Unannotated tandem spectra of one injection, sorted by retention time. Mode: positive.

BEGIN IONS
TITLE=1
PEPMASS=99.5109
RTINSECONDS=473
97.0098 100
80.9760 26
88.0044 23
END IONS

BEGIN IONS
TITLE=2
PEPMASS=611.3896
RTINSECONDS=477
611.3851 100
87.0454 28
609.4048 10
299.0513 9
261.1774 8
311.2985 8
164.9322 7
548.0124 7
145.0852 7
586.8456 7
591.3719 7
296.8405 6
175.1392 6
607.9007 6
338.1236 5
404.8344 5
479.0310 5
117.0913 5
END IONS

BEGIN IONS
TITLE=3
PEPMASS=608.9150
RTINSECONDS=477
87.0440 100
608.9061 75
81.0324 32
450.4304 32
203.1275 29
412.7841 26
606.4544 26
268.1046 25
337.1044 25
287.1809 23
582.9102 23
90.9726 22
475.2743 21
265.1394 21
313.7319 21
341.1796 21
525.1123 21
133.0827 20
END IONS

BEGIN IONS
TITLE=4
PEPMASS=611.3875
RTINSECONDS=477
611.3882 100
608.9205 16
87.0433 15
200.1222 13
609.4011 10
203.1279 8
258.1508 6
337.1004 6
316.7060 4
558.8596 4
473.2685 4
445.1959 4
299.1326 3
608.6050 3
206.1133 3
267.2722 3
287.6833 3
355.2484 3
END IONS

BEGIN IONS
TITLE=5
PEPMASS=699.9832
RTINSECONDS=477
699.9733 100
697.0023 16
337.0941 15
365.1383 13
338.1076 10
244.1591 10
233.1739 9
697.5045 9
698.0051 9
641.8466 7
164.9238 7
260.1782 6
311.3172 5
124.9383 5
247.2390 5
302.2108 5
679.4724 5
374.7668 5
END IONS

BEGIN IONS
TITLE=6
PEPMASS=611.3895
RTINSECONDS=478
611.3907 100
87.0437 24
609.4223 12
203.1279 11
608.9102 10
81.0313 7
588.3960 6
258.1638 5
200.1243 5
365.1351 4
533.3297 3
229.1394 3
359.2066 3
608.8475 3
108.0907 2
337.1020 2
199.8080 2
255.1588 2
END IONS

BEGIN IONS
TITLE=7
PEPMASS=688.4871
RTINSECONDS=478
117.0897 100
175.1333 47
81.0308 14
233.1747 12
186.1262 11
175.0982 9
183.0907 9
215.1472 9
438.2863 9
214.9282 9
446.7643 9
505.3287 8
146.0058 8
157.1017 7
296.9066 7
235.1774 7
238.0382 7
256.1729 7
END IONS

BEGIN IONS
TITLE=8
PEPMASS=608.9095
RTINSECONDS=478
87.0442 100
608.9155 41
117.0938 16
203.1368 16
261.1805 16
283.0634 16
589.4034 13
606.4322 13
343.1972 12
187.1320 12
319.2203 12
475.2697 11
588.3643 11
175.1329 11
267.2752 10
606.1304 10
79.0646 10
256.1237 10
END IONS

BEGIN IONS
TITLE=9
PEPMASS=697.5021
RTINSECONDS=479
337.1030 100
697.5023 100
311.2940 67
186.1244 64
273.1841 59
81.0292 55
233.1754 55
244.1641 49
679.8014 46
407.3151 41
157.0997 34
274.0179 34
117.0894 33
365.1325 33
414.8748 30
534.3625 30
451.9475 29
686.0081 29
END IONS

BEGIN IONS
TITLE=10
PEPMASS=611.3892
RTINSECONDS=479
611.3886 100
87.0429 30
609.4086 16
608.9084 11
200.1191 8
229.1464 6
337.0983 6
145.0846 4
588.8745 3
177.1180 2
345.7394 2
258.1660 2
288.1842 2
608.8151 2
81.0286 2
224.0963 2
608.5834 2
500.3293 2
END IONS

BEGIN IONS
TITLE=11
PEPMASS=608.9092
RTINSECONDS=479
87.0435 100
203.1282 20
81.0301 14
588.8853 14
261.1728 13
88.0483 10
606.7269 10
186.9074 9
200.1267 9
145.0955 8
288.8295 8
400.6975 8
588.3740 8
262.1710 7
606.4320 7
286.8434 7
337.2121 7
342.1965 7
END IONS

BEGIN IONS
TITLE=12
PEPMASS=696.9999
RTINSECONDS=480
696.9991 100
337.0995 50
117.0884 41
175.1311 37
186.1239 35
233.1725 27
215.1416 25
273.1857 24
688.4636 24
689.4864 23
291.2159 21
688.9951 15
688.5092 14
99.0842 12
280.1842 12
524.2394 11
689.9908 11
694.4324 11
END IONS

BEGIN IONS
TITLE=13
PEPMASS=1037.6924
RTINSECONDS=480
1037.6925 100
991.6837 17
365.1429 13
1033.7397 12
428.7632 12
322.9251 11
216.0031 8
339.1351 8
202.8901 8
992.6970 8
164.9269 8
409.9639 8
742.8652 8
157.1201 7
334.0807 7
698.3334 7
287.8442 7
687.4218 7
END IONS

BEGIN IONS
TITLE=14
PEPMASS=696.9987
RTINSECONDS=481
697.0003 100
117.0923 47
175.1324 26
349.2540 18
338.1243 17
688.4962 16
215.1579 14
115.0759 13
337.1127 13
186.1443 13
663.9679 12
322.7180 12
447.2955 12
244.1640 11
677.5157 11
313.2040 11
273.1906 10
679.4571 10
END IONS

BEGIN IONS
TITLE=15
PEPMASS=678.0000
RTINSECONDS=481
365.1356 100
337.1042 64
366.1405 20
175.1319 18
233.1726 17
117.0913 14
338.1091 10
349.2598 6
234.1805 6
204.1580 6
367.1359 5
262.1998 5
291.2201 4
115.0800 3
137.0970 3
337.0572 3
339.2362 3
386.7712 3
END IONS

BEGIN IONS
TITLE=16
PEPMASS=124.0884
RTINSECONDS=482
124.0866 100
115.9598 7
95.0810 5
END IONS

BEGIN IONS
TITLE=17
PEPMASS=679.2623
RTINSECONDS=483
365.1378 100
337.1059 44
366.1395 27
338.1081 14
117.0915 14
233.1712 8
175.1304 6
677.4168 5
367.1373 3
339.1068 3
365.0599 3
360.1170 3
99.0768 2
87.0447 2
291.2129 2
344.7741 2
END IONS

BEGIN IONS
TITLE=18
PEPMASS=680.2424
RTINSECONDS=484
365.1365 100
337.1060 38
366.1408 20
338.1084 12
175.1339 7
367.1391 4
117.0910 4
137.1088 4
233.1750 4
677.4073 3
108.0829 2
END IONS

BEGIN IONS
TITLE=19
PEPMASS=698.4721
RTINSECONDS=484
698.4639 100
175.1315 41
81.0303 24
695.9655 23
688.4996 21
233.1741 19
337.1070 19
186.1226 18
100.0832 17
245.1866 16
255.2179 16
235.1261 15
302.2131 15
365.1284 15
330.2004 15
621.4334 15
503.3297 14
691.5632 14
END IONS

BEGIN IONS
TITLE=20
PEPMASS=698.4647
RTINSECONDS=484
698.4697 100
337.1078 60
621.4233 23
175.1318 22
386.2176 20
695.9841 18
476.3459 17
389.2592 16
647.4426 16
117.0814 16
676.5992 16
447.2844 15
604.0187 15
255.1372 14
597.2664 14
233.1580 13
379.3076 13
696.4673 13
END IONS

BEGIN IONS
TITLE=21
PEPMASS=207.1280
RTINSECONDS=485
207.1252 100
165.1133 74
166.0972 31
148.0847 21
124.0860 10
83.0583 7
195.9627 5
125.0888 4
148.0630 3
130.9621 3
END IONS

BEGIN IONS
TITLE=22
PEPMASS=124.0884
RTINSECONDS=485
124.0865 100
116.9729 6
84.0445 6
83.0647 3
END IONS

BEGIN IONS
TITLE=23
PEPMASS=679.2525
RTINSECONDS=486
365.1354 100
337.1061 51
366.1397 27
338.1104 9
677.4041 5
117.0933 3
367.1385 3
END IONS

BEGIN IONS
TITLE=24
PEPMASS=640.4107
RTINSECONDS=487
640.4086 100
87.0435 40
637.9241 24
638.4292 16
337.1090 15
338.1053 12
574.3637 10
88.0475 9
233.1731 9
203.1274 8
200.1230 7
140.0829 7
194.7776 7
243.1082 7
618.9261 7
319.2137 6
558.8185 6
630.9435 6
END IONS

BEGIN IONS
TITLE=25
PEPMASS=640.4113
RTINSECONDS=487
640.4075 100
87.0448 20
637.9329 19
638.4297 16
229.1405 5
337.1105 4
200.1246 4
589.3604 4
81.0294 4
596.3791 4
611.5429 3
617.4151 3
258.1621 3
587.8719 2
313.2023 2
635.4604 2
427.5056 2
359.2102 2
END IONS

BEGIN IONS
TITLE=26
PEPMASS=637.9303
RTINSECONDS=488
637.9328 100
87.0433 96
203.1269 46
261.1727 35
617.4107 31
200.1220 30
311.2972 30
258.1645 28
175.1346 28
365.1364 25
233.1754 25
229.1443 21
82.8704 19
161.8276 16
283.2574 16
635.4716 16
404.2634 16
509.0774 15
END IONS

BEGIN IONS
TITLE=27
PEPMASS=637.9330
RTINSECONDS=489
87.0447 100
637.9367 39
203.1285 17
229.1421 12
261.1725 10
617.8952 10
314.2049 10
256.1250 9
340.7406 9
139.0739 8
146.0856 8
435.3167 8
200.1183 7
230.1439 7
617.3976 7
475.2892 7
341.1995 7
264.8601 6
END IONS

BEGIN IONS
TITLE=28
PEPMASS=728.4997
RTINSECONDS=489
728.4990 100
726.0179 13
175.1326 9
117.0906 9
726.5230 9
724.6047 6
725.5884 3
561.3776 3
233.1750 3
389.2648 3
244.1623 3
337.0944 2
725.8447 2
399.3057 2
139.0793 2
632.4324 2
302.1915 2
157.1252 2
END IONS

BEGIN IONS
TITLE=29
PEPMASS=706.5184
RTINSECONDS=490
365.1352 100
117.0920 60
175.1333 52
366.1346 31
385.3388 12
233.1747 11
117.0723 10
307.2128 7
108.0883 6
480.5284 6
667.2955 6
101.0958 6
378.2677 6
146.1056 6
337.1044 6
657.4581 6
214.1182 5
473.4369 5
END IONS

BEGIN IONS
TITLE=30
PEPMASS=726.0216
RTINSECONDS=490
726.0222 100
117.0909 67
233.1764 38
685.4318 34
337.1092 32
175.1349 28
723.5952 24
186.1217 23
723.5093 22
302.2099 21
270.7253 20
717.5191 18
365.9820 17
331.7272 16
442.1936 15
718.0046 15
447.2967 15
115.0763 14
END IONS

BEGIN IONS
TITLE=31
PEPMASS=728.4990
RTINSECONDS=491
728.5005 100
726.0206 18
726.5259 13
117.0919 7
175.1308 5
186.1217 4
244.1664 3
233.1706 3
331.2319 3
337.1028 3
215.1498 3
365.1414 2
717.5155 2
718.0136 2
87.0460 2
157.1037 2
273.1901 2
81.0308 2
END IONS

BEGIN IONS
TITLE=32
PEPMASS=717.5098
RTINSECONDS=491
117.0884 100
175.1326 62
186.1229 52
215.1465 42
81.0312 27
233.1688 23
302.2064 23
389.2474 18
244.1517 18
270.7053 17
337.1023 14
234.1810 13
331.2234 13
302.7184 12
118.1022 12
273.2911 11
291.2117 11
214.1359 11
END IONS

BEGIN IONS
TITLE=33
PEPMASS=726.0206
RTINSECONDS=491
117.0918 100
175.1331 57
726.0180 55
337.1034 44
723.5541 26
338.1205 24
215.1441 23
715.5390 23
101.0970 22
99.0790 21
302.7011 20
331.7609 20
723.6076 18
718.0051 17
389.2522 16
365.1377 16
244.1761 16
331.2243 16
END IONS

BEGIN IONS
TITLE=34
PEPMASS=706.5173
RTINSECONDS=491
365.1341 100
117.0900 86
175.1321 51
233.1740 41
366.1410 34
204.1542 22
291.2165 18
99.0798 15
146.1126 13
234.1768 13
407.3090 11
118.0948 10
338.0704 9
704.6578 9
349.2596 8
386.7751 8
301.2497 7
174.8669 7
END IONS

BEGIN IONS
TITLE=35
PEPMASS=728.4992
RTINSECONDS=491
728.4982 100
726.0237 19
726.5194 13
117.0905 9
175.1325 6
215.1478 5
273.1869 4
244.1605 3
186.1246 3
337.1026 3
717.5146 2
101.0963 2
81.0326 2
291.2161 2
561.3757 1
545.3698 1
725.1369 1
302.8750 1
END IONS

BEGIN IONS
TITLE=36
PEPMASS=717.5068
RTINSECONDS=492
117.0906 100
186.1236 78
233.1765 56
215.1460 42
175.1314 39
81.0315 29
291.2183 24
389.2568 21
244.1745 21
99.0785 15
270.7155 15
273.1826 15
717.5137 14
260.8479 14
679.4406 13
390.2799 12
405.2025 11
87.0414 11
END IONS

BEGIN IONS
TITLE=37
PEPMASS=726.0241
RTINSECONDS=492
726.0197 100
117.0918 65
175.1328 59
233.1812 27
337.0971 24
215.1427 23
291.2268 22
723.5782 21
621.4191 15
186.1307 14
262.2036 14
81.0317 12
550.5599 11
331.2115 11
407.2620 11
505.3358 11
224.1369 11
633.1395 10
END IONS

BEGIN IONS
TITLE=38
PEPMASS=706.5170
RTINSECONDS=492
365.1350 100
117.0892 41
233.1744 37
175.1357 29
291.2202 14
146.1121 14
704.6348 11
703.6245 11
101.0947 10
204.1579 8
366.1343 8
408.3032 7
99.0855 6
118.0992 6
466.2851 6
222.1144 5
233.1393 5
477.2502 5
END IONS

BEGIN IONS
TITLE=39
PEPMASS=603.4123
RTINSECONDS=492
603.4101 100
87.0434 10
235.1609 9
206.1371 9
365.1295 6
601.5046 6
244.8708 6
234.1810 6
371.2379 6
601.4111 6
215.1635 5
177.1173 5
157.1287 4
264.1752 4
378.1950 4
393.9991 4
601.4537 4
295.1835 4
END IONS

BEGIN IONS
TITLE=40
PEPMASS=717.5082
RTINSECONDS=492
117.0908 100
175.1342 63
186.1243 57
244.1652 41
215.1451 27
233.1714 26
291.2159 21
273.1857 18
302.2090 17
99.0815 16
176.1390 15
101.0987 14
204.1606 13
115.0714 13
447.2799 13
302.7074 12
137.1087 11
216.1496 11
END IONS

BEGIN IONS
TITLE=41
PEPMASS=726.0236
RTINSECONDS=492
726.0287 100
117.0897 67
175.1364 36
233.1735 36
337.1125 32
215.1456 26
389.2461 24
717.5014 23
117.0632 21
273.1908 21
291.2065 21
244.1626 19
563.3695 17
671.4666 17
159.1337 17
688.1356 17
534.3901 16
154.0966 16
END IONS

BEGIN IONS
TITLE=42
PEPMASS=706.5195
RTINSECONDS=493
365.1360 100
175.1307 22
703.6353 19
366.1398 16
117.0872 16
204.1532 14
233.1780 11
87.0440 10
291.2182 9
365.0505 9
135.1030 7
118.0933 7
263.1958 6
337.0990 6
292.2194 6
704.5770 5
338.1171 5
523.3970 5
END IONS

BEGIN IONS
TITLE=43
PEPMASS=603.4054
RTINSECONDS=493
603.4136 100
206.1390 10
338.1032 9
601.4294 9
224.0087 8
545.2300 8
101.0952 7
99.0795 6
82.9433 6
447.2907 6
600.4720 6
533.3312 5
182.1236 5
213.0116 5
365.1452 5
388.7883 5
600.9476 5
367.2866 5
END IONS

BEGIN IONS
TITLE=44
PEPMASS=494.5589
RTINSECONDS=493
492.5453 100
164.9353 93
195.0976 61
232.9996 59
429.3073 59
282.8554 54
366.1299 54
373.2342 49
407.8319 49
474.4236 49
481.6743 49
474.1855 46
433.7560 44
441.7152 44
492.3969 44
END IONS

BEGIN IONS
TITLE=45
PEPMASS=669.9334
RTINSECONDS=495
669.9320 100
667.4542 30
200.1208 22
666.9368 13
87.0405 13
115.0723 12
157.1254 12
88.0454 12
302.1803 12
255.1447 11
646.9263 11
139.0705 11
316.2054 11
596.6776 11
659.4578 11
284.2578 10
178.1101 10
603.3752 10
END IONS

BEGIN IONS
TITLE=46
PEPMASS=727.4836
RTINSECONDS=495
727.4874 100
337.1013 53
725.4998 34
117.0958 28
724.9915 24
215.1455 18
233.1671 17
186.1227 16
215.1693 13
720.4902 13
725.8271 12
311.2892 10
175.1379 10
717.5176 10
724.6022 10
99.0710 9
149.0965 9
247.8311 9
END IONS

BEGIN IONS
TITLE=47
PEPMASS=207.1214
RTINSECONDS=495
207.1232 100
165.1138 64
148.0856 26
166.0988 18
124.0870 18
83.0609 13
125.0700 7
147.1095 6
123.8980 5
166.1221 5
119.0485 4
137.9677 3
125.0911 3
167.1033 3
END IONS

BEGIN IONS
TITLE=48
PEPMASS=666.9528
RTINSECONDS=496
87.0428 100
666.9528 64
664.4797 24
203.1312 20
647.4174 14
229.1419 13
663.4094 13
646.4116 12
258.1592 12
664.5981 11
145.0849 11
287.1742 11
173.1239 10
162.8975 10
312.3156 8
664.9781 8
115.0740 8
200.1250 7
END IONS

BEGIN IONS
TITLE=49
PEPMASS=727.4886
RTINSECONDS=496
727.4857 100
175.1309 34
337.1162 26
99.0787 25
725.5081 24
725.8430 22
725.0229 21
87.0440 20
473.2346 20
267.1515 17
302.1876 15
108.0853 14
381.1146 14
407.2644 14
338.1116 14
339.0956 14
675.3923 14
690.4695 13
END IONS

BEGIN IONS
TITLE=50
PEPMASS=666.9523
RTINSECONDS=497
666.9536 100
87.0438 98
200.1192 21
203.1278 20
646.4186 15
261.1647 14
258.1614 12
663.4556 11
292.8138 11
88.0476 11
664.4725 10
145.0844 9
229.1388 8
229.1199 8
664.5200 8
646.8063 7
647.4545 7
664.9827 7
END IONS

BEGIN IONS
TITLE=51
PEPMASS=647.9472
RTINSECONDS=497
337.1021 100
338.1072 14
87.0440 13
117.0887 4
160.1138 3
175.1338 3
145.0854 2
284.8090 2
END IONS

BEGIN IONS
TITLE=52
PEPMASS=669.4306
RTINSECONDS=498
669.4309 100
666.9547 34
667.4541 21
87.0429 18
200.1176 8
319.2169 5
203.1275 5
646.4275 4
81.0304 3
258.1612 3
229.1378 3
345.2361 2
667.3222 2
186.9085 2
117.0923 2
387.2391 2
533.3254 2
647.4355 1
END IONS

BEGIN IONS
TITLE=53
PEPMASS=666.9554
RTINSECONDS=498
666.9562 100
87.0435 89
200.1243 35
229.1467 32
646.4324 19
115.0726 19
88.0491 17
175.1330 16
203.1309 12
664.4749 12
663.4567 10
417.2452 9
319.2158 9
386.7900 9
81.0310 8
588.6007 8
435.2985 8
664.4418 8
END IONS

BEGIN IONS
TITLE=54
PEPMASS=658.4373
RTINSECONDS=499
87.0443 100
200.1204 46
287.1864 29
429.1988 24
203.1236 20
233.1700 17
258.1667 16
319.2063 16
654.9177 13
99.0778 12
128.9620 12
316.2076 12
175.1383 11
445.2764 10
261.1370 10
89.0578 10
145.0856 10
313.7263 9
END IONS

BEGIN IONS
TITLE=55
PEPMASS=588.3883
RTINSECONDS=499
588.3819 100
157.1225 16
565.3812 13
586.3963 10
99.0819 10
158.1242 8
460.8539 6
477.0963 6
342.7742 5
585.9230 5
265.2581 5
235.1596 5
313.1984 4
585.4269 4
156.8342 4
134.0937 4
250.1228 4
238.1529 4
END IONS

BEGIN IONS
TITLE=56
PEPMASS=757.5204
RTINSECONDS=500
757.5182 100
755.0369 20
365.1370 16
755.5518 12
117.0905 7
101.0922 6
747.0375 5
184.0706 5
215.1483 5
337.1025 5
366.1329 4
365.0672 4
233.1779 3
366.1010 3
374.2567 3
118.0954 3
115.0765 3
293.2183 3
END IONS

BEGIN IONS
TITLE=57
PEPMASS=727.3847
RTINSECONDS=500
337.1063 100
338.1114 22
117.0987 7
284.8169 7
413.2589 7
725.4910 7
273.1856 5
724.9766 4
332.0074 4
305.2032 4
338.2562 4
661.6531 4
338.0793 4
517.9398 4
725.6143 4
87.0386 4
116.0788 4
313.2469 3
END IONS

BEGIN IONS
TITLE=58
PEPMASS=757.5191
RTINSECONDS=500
757.5198 100
755.5468 14
755.0434 13
365.1319 11
302.2085 6
184.0733 5
117.0886 4
337.0992 4
244.1709 3
755.4651 3
215.1392 3
349.2867 2
505.3419 2
187.0975 2
87.0398 2
99.0778 2
81.0285 2
175.1282 2
END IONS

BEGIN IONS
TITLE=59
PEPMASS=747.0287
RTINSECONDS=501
117.0899 100
175.1307 66
186.1248 66
99.0810 52
244.1659 50
744.4982 39
337.0981 23
184.0699 21
745.5100 21
744.1505 20
745.1870 20
215.1484 17
744.8409 16
81.0306 15
744.5690 15
389.2433 14
233.1802 14
244.1395 12
END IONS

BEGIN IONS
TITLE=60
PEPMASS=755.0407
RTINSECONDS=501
755.0410 100
365.1369 43
175.1307 26
244.1634 20
273.1848 20
337.1064 18
621.4105 18
117.0888 18
366.1354 15
291.2099 14
747.5297 13
751.4854 12
360.2675 12
570.9974 12
746.2639 11
747.0277 11
233.1716 10
302.2579 10
END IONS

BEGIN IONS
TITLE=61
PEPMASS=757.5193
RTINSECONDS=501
757.5210 100
755.5385 12
755.0410 11
117.0886 7
365.1363 5
175.1319 4
215.1423 2
233.1739 2
755.4603 2
754.0131 2
244.1704 2
366.1407 1
349.2628 1
81.0313 1
245.1640 1
302.1837 1
101.0989 1
176.1344 1
END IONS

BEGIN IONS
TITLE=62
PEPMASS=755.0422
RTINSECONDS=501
755.0463 100
117.0905 55
365.1318 35
233.1762 32
175.1335 28
186.1189 22
337.1067 15
723.0856 15
81.0318 15
176.1359 13
271.1588 13
331.2249 12
302.2107 12
563.3774 12
311.2197 11
356.6586 11
82.0352 10
99.0807 10
END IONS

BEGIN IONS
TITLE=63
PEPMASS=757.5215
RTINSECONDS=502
757.5197 100
755.0387 15
755.5466 13
117.0910 7
175.1336 7
215.1420 3
365.1323 3
747.0289 2
337.1079 2
545.3687 2
302.7054 2
186.1235 2
244.1679 2
157.1032 1
215.1778 1
746.5707 1
81.0281 1
273.1909 1
END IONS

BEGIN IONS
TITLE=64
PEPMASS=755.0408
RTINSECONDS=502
755.0430 100
117.0892 44
175.1322 33
365.1427 26
746.5190 24
244.1662 16
302.1787 15
186.1267 14
505.3228 13
429.2904 13
329.1957 12
752.5507 12
273.1907 12
302.7177 12
309.1427 12
366.7350 12
336.0338 11
506.7326 11
END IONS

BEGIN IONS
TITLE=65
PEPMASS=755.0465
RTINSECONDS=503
755.0392 100
337.1007 38
117.0877 36
215.1412 25
175.1369 22
365.1402 22
244.1691 21
746.5462 18
429.2859 16
302.7074 16
118.0933 14
389.2847 13
747.0141 13
679.4627 11
366.1426 10
313.1989 9
586.6229 9
331.7306 8
END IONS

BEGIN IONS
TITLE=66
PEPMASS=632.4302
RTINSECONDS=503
632.4332 100
629.9549 11
157.1249 9
206.1447 9
620.4159 6
177.1185 6
99.0801 6
117.0893 6
215.1647 5
265.1503 5
429.2821 4
337.1039 4
538.9989 4
235.1606 4
115.0746 4
322.1923 4
365.1513 4
158.9888 3
END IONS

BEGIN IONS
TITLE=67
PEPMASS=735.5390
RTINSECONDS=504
117.0900 100
233.1734 79
175.1330 64
733.5413 41
291.2188 20
262.2033 16
337.1064 16
204.1512 13
118.0963 12
166.1276 12
234.1803 11
349.2548 10
465.3610 9
689.4618 9
338.1100 9
215.1677 8
175.0216 8
365.1278 8
END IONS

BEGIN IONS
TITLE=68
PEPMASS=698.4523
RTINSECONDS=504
698.4506 100
695.9810 32
696.4813 28
337.1102 13
229.1403 12
87.0409 12
258.1713 9
311.3036 8
367.6682 8
287.1888 8
115.0775 7
675.9533 7
359.2195 7
139.0690 6
215.1447 6
243.1536 6
475.2913 6
676.9127 6
END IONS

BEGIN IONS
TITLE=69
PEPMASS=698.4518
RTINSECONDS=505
698.4526 100
695.9726 29
696.4789 26
87.0453 8
337.1040 5
261.1687 5
200.1203 4
229.1460 4
365.1436 3
230.1451 3
675.9417 3
81.0310 2
176.1399 2
225.1468 2
652.4536 2
567.7023 2
89.0501 2
676.4583 2
END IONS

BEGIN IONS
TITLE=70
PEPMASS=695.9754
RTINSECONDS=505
695.9700 100
87.0425 49
203.1253 33
337.1038 29
693.9999 22
675.4468 18
287.1885 12
692.4581 12
261.1768 11
330.1708 11
625.8418 11
87.0290 9
647.9423 9
258.1648 9
284.8128 9
417.2546 9
656.9929 9
693.3400 9
END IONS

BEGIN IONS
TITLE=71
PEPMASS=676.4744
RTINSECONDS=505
365.1366 100
337.1040 44
366.1385 13
87.0452 12
338.1092 9
117.0907 6
365.0977 6
233.1794 4
367.1307 4
327.0840 4
145.0811 3
175.1317 3
365.0397 3
133.0907 2
640.4255 2
672.9641 2
408.9539 2
631.4149 2
END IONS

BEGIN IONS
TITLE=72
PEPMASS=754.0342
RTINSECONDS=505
175.1316 100
215.1460 89
365.1330 82
337.1035 62
754.0402 56
184.8898 47
117.0905 46
679.4555 43
101.0964 42
99.0827 41
475.4845 41
256.1501 40
266.8724 36
302.2056 30
500.7841 29
322.9903 28
328.7377 27
420.7610 27
END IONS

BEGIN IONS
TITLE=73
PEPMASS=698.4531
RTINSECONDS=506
698.4546 100
695.9763 45
696.4785 34
87.0441 21
200.1228 8
203.1275 6
229.1418 4
258.1678 4
287.6927 3
145.0854 3
675.4468 3
81.0315 3
316.1943 2
88.0438 2
338.1155 2
365.1449 2
515.3177 2
287.1806 2
END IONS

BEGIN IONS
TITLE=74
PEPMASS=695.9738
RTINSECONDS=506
87.0435 100
695.9707 77
675.9496 23
676.4705 17
145.0872 16
81.0316 14
261.1674 13
117.0922 13
693.4919 13
229.1444 12
88.0462 12
200.1169 12
287.1795 11
203.1228 10
258.1638 9
233.1791 8
337.1137 8
693.4147 7
END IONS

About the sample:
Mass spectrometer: maXis
Run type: blank
Data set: Danone fermentation study
Keywords: fecal, fermentation, fermented foods
Repository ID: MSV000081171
